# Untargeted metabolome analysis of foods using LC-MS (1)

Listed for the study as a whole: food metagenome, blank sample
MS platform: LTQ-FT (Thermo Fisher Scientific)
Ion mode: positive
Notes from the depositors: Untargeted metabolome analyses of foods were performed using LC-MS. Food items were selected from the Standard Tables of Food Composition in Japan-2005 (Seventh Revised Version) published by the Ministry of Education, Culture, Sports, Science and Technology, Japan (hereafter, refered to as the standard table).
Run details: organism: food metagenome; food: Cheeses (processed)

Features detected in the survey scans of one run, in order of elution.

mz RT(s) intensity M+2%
380.896 601 2.9e5 -
285.924 603 3.0e5 -
570.840 610 8.3e5 -
592.823 622 2.3e5 -
599.002 639 3.5e5 -
531.014 641 2.7e5 -
666.989 642 3.3e5 -
802.964 642 3.1e5 4
734.977 644 3.6e5 -
870.953 648 2.7e5 -
938.941 650 2.3e5 -
294.939 656 3.8e5 -
770.851 658 1.3e6 3
702.863 658 1.3e6 3
634.876 658 1.2e6 2
838.839 658 1.0e6 3
906.827 658 9.1e5 4
974.815 658 7.0e5 5
1042.804 658 5.2e5 6
1110.792 658 3.2e5 -
736.858 658 2.7e5 -
1178.779 658 2.7e5 -
668.871 658 2.6e5 -
872.833 658 2.3e5 -
566.889 660 1.0e6 -
498.901 660 7.1e5 3
430.914 660 5.5e5 -
362.926 660 4.8e5 -
708.830 663 4.4e5 -
776.818 663 2.9e5 -
844.806 663 2.8e5 -
572.855 665 4.5e5 -
640.842 665 4.2e5 -
504.867 665 3.3e5 -
918.759 665 2.6e5 -
646.808 667 4.6e5 -
714.796 667 3.9e5 -
782.783 667 3.5e5 -
850.771 667 3.0e5 -
556.839 668 4.3e5 -
624.826 668 3.0e5 -
698.780 668 2.5e5 -
788.750 668 2.4e5 -
608.811 668 2.4e5 -
856.737 668 2.3e5 -
278.923 670 2.3e5 -
755.361 688 2.9e5 -
801.423 694 3.7e5 -
790.432 696 1.1e6 -
779.441 696 4.0e5 -
768.450 697 4.0e5 -
365.105 702 4.8e5 -
383.116 705 2.5e5 -
469.201 711 2.7e5 -
447.219 713 3.9e5 -
641.872 728 4.2e5 -
402.245 742 3.0e5 -
521.238 759 4.6e5 3
387.187 769 8.7e5 1
877.352 776 2.5e5 8
493.243 791 3.2e5 4
744.472 795 4.0e5 6
372.740 797 3.3e5 -
503.282 801 9.8e5 -
373.208 801 3.8e5 -
187.108 802 4.4e5 -
632.325 802 4.1e5 -
187.107 802 2.8e5 -
385.552 804 1.2e6 -
570.641 804 9.0e5 -
855.457 804 5.6e5 -
428.483 804 5.4e5 -
428.232 804 5.3e5 -
254.160 804 4.2e5 -
642.346 804 3.8e5 -
246.145 804 3.7e5 -
307.511 804 3.2e5 -
1154.643 804 2.8e5 -
416.256 804 2.7e5 -
687.366 804 2.7e5 -
524.744 804 2.5e5 -
675.331 805 8.5e5 -
458.758 805 6.7e5 -
417.245 805 6.6e5 -
460.764 805 5.4e5 -
546.288 805 5.3e5 -
690.518 805 3.9e5 -
562.949 805 3.8e5 -
964.820 805 3.7e5 -
461.195 805 3.7e5 -
613.798 805 3.5e5 -
614.737 805 3.5e5 -
962.240 805 3.4e5 -
750.201 805 3.3e5 -
517.716 805 3.3e5 -
612.644 805 3.2e5 -
967.414 805 3.1e5 -
959.674 805 3.1e5 -
613.779 805 3.0e5 -
690.497 805 3.0e5 -
519.209 805 3.0e5 -
758.404 805 2.9e5 -
920.518 805 2.9e5 -
748.640 805 2.9e5 -
268.104 805 2.8e5 -
921.383 805 2.8e5 -
654.320 805 2.8e5 -
677.018 805 2.8e5 -
516.972 805 2.7e5 -
235.119 805 2.7e5 -
430.247 805 2.7e5 -
329.182 805 2.7e5 -
561.194 805 2.7e5 -
1120.606 805 2.6e5 -
560.320 805 2.6e5 -
747.086 805 2.5e5 -
498.537 805 2.3e5 -
916.510 806 4.4e5 -
843.093 806 3.9e5 -
401.287 806 3.5e5 -
498.788 806 2.8e5 -
562.070 806 2.7e5 -
1124.107 806 2.6e5 -
552.421 806 2.5e5 -
518.034 808 6.1e5 -
470.027 808 5.8e5 -
518.284 808 4.8e5 -
690.376 808 4.1e5 -
613.814 808 3.8e5 -
996.069 808 2.7e5 -
552.437 808 2.6e5 -
182.081 808 2.6e5 -
789.181 808 2.4e5 -
401.203 808 2.4e5 -
939.047 809 6.2e5 -
470.278 809 4.9e5 -
613.789 809 2.9e5 -
626.367 811 8.5e5 -
588.298 811 5.1e5 -
579.314 811 3.0e5 -
389.203 812 6.9e5 -
763.364 815 4.4e5 6
382.186 819 2.9e5 -
480.741 1127 1.0e6 -
480.992 1127 8.7e5 -
307.984 1127 6.4e5 -
308.185 1127 4.7e5 -
246.145 1127 3.1e5 -
385.481 1127 3.0e5 -
613.793 1127 2.4e5 -
407.660 1127 2.3e5 -
622.285 1129 1.3e6 -
432.986 1129 1.2e6 -
640.653 1129 7.7e5 -
372.740 1129 5.1e5 -
503.282 1129 3.9e5 -
843.093 1129 3.8e5 -
308.184 1129 3.4e5 -
562.950 1129 3.2e5 -
614.738 1129 3.1e5 -
612.643 1129 3.0e5 -
704.662 1129 3.0e5 -
964.821 1129 3.0e5 -
517.715 1129 2.8e5 -
962.239 1129 2.7e5 -
750.202 1129 2.7e5 -
690.512 1129 2.6e5 -
516.970 1129 2.6e5 -
967.417 1129 2.5e5 -
519.210 1129 2.5e5 -
677.020 1129 2.5e5 -
560.318 1129 2.4e5 -
562.070 1129 2.4e5 -
561.193 1129 2.4e5 -
959.671 1129 2.3e5 -
501.193 1129 2.3e5 -
864.462 1130 4.2e5 -
428.250 1130 4.1e5 -
288.203 1130 4.0e5 -
248.829 1130 2.8e5 -
690.501 1130 2.8e5 -
540.229 1130 2.6e5 -
960.475 1130 2.5e5 -
632.324 1130 2.3e5 -
641.872 1132 7.1e5 -
268.104 1132 6.4e5 -
182.081 1132 2.4e5 -
555.649 1136 8.9e5 -
832.969 1136 6.1e5 -
416.988 1136 4.9e5 -
417.239 1136 3.8e5 -
524.744 1199 2.3e5 -
603.225 1225 3.1e5 4
475.166 1245 2.6e5 2
731.282 1257 3.7e5 5
546.287 1275 3.8e5 2
254.161 1305 7.1e5 1
277.839 1350 2.5e5 -
277.839 1358 4.3e5 -
416.255 1358 3.8e5 -
